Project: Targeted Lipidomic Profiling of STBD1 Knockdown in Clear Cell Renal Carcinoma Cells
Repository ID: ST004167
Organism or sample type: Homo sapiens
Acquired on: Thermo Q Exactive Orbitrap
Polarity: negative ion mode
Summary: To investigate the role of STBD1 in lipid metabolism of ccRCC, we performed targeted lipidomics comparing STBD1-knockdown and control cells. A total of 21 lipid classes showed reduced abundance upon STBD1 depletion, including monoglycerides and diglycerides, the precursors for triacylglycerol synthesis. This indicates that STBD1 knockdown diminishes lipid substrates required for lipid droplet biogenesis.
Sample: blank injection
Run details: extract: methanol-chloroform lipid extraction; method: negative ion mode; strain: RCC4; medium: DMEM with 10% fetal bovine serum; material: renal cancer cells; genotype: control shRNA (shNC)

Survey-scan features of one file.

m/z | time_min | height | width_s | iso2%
784.5485 | 11.15 | 1.2e4 | 6 | -
352.9118 | 11.15 | 1.1e4 | 20 | -
609.5584 | 11.18 | 1.1e5 | 7 | -
599.5296 | 11.18 | 7.0e4 | 7 | -
846.6242 | 11.18 | 6.8e4 | 18 | 18
919.6291 | 11.18 | 6.4e4 | 15 | -
688.5892 | 11.18 | 5.7e4 | 7 | -
646.4790 | 11.18 | 5.4e4 | 7 | -
802.5750 | 11.18 | 4.4e4 | 8 | -
723.5365 | 11.18 | 4.2e4 | 7 | -
626.5487 | 11.18 | 3.6e4 | 7 | -
680.5434 | 11.18 | 3.2e4 | 7 | -
857.6767 | 11.18 | 3.1e4 | 21 | -
931.6779 | 11.18 | 2.0e4 | 7 | -
679.5639 | 11.18 | 1.7e4 | 21 | -
868.6439 | 11.18 | 1.3e4 | 21 | -
323.9096 | 11.18 | 1.2e4 | 21 | -
402.8853 | 11.18 | 1.2e4 | 18 | -
1314.7537 | 11.21 | 8.5e4 | 7 | -
1236.7378 | 11.21 | 4.9e4 | 7 | -
1536.9131 | 11.21 | 4.3e4 | 7 | -
1132.7724 | 11.21 | 3.7e4 | 7 | -
1382.7380 | 11.21 | 3.3e4 | 7 | -
846.5642 | 11.21 | 3.0e4 | 8 | -
628.5455 | 11.21 | 1.6e4 | 8 | -
345.1922 | 11.21 | 1.3e4 | 18 | -
817.6158 | 11.24 | 6.2e4 | 18 | -
820.5501 | 11.24 | 4.0e4 | 8 | -
914.6109 | 11.24 | 1.7e4 | 16 | -
864.5751 | 11.24 | 1.5e4 | 17 | -
576.8646 | 11.24 | 1.3e4 | 23 | -
870.6298 | 11.26 | 6.6e4 | 8 | -
1220.7501 | 11.26 | 6.1e4 | 7 | -
1142.7341 | 11.26 | 4.9e4 | 7 | -
896.6443 | 11.26 | 3.9e4 | 7 | -
872.6383 | 11.26 | 3.7e4 | 12 | -
916.6191 | 11.26 | 3.2e4 | 7 | -
894.6605 | 11.26 | 2.9e4 | 23 | -
300.9025 | 11.26 | 1.7e4 | 26 | -
226.9624 | 11.26 | 1.2e4 | 23 | -
794.6178 | 11.29 | 7.2e4 | 21 | -
1333.8347 | 11.29 | 5.1e4 | 7 | -
884.6002 | 11.29 | 2.8e4 | 20 | -
589.9019 | 11.29 | 1.3e4 | 25 | -
952.5866 | 11.29 | 1.3e4 | 18 | -
501.8624 | 11.29 | 1.0e4 | 16 | -
872.5799 | 11.32 | 1.0e5 | 8 | -
940.5666 | 11.32 | 4.4e4 | 8 | 29
945.6440 | 11.32 | 3.4e4 | 12 | -
1008.5551 | 11.32 | 2.8e4 | 8 | -
1076.5407 | 11.32 | 2.3e4 | 7 | -
435.8947 | 11.32 | 1.2e4 | 26 | -
776.8157 | 11.32 | 1.1e4 | 20 | -
624.5576 | 11.35 | 3.7e4 | 7 | -
692.8541 | 11.35 | 1.0e4 | 13 | -
780.5925 | 11.38 | 5.5e4 | 12 | -
928.5874 | 11.38 | 4.7e4 | 18 | -
996.5751 | 11.38 | 3.0e4 | 12 | -
1481.9296 | 11.38 | 2.4e4 | 7 | -
918.5604 | 11.38 | 1.6e4 | 12 | -
332.9223 | 11.38 | 1.4e4 | 30 | -
281.8539 | 11.38 | 1.1e4 | 15 | -
783.5881 | 11.38 | 1.1e4 | 10 | -
672.8601 | 11.38 | 1.0e4 | 26 | -
872.6834 | 11.40 | 1.1e5 | 8 | -
830.6294 | 11.40 | 9.6e4 | 7 | -
854.6732 | 11.40 | 5.1e4 | 13 | -
862.6553 | 11.40 | 4.3e4 | 7 | -
908.6454 | 11.40 | 4.2e4 | 7 | 39
1064.5635 | 11.40 | 1.7e4 | 12 | -
944.5736 | 11.40 | 1.6e4 | 18 | -
314.2422 | 11.40 | 1.1e4 | 18 | -
860.6000 | 11.43 | 9.2e4 | 18 | 13
770.5324 | 11.43 | 5.5e4 | 10 | -
808.6002 | 11.43 | 3.0e4 | 13 | -
838.5198 | 11.43 | 2.8e4 | 7 | -
986.5492 | 11.43 | 1.7e4 | 10 | -
850.5708 | 11.43 | 1.6e4 | 12 | -
826.5593 | 11.43 | 1.6e4 | 20 | -
920.5605 | 11.43 | 1.5e4 | 10 | -
758.5712 | 11.46 | 1.1e5 | 8 | -
814.6423 | 11.46 | 5.4e4 | 7 | -
784.5864 | 11.46 | 4.7e4 | 10 | -
846.6721 | 11.46 | 3.8e4 | 7 | -
1022.5905 | 11.46 | 3.4e4 | 18 | -
666.5610 | 11.46 | 2.2e4 | 7 | -
782.5842 | 11.46 | 2.2e4 | 18 | -
1204.4722 | 11.46 | 2.1e4 | 10 | -
852.5734 | 11.46 | 1.7e4 | 18 | -
890.5517 | 11.46 | 1.6e4 | 18 | -
257.9390 | 11.46 | 1.5e4 | 31 | -
340.9407 | 11.46 | 1.3e4 | 13 | -
214.1447 | 11.46 | 1.3e4 | 26 | -
850.7840 | 11.46 | 1.3e4 | 23 | -
1158.5658 | 11.46 | 1.2e4 | 8 | -
630.8116 | 11.46 | 1.1e4 | 25 | -
886.6159 | 11.49 | 1.1e5 | 16 | 15
1074.6845 | 11.49 | 8.8e4 | 7 | -
1220.6879 | 11.49 | 6.5e4 | 7 | -
954.6018 | 11.49 | 6.3e4 | 16 | -
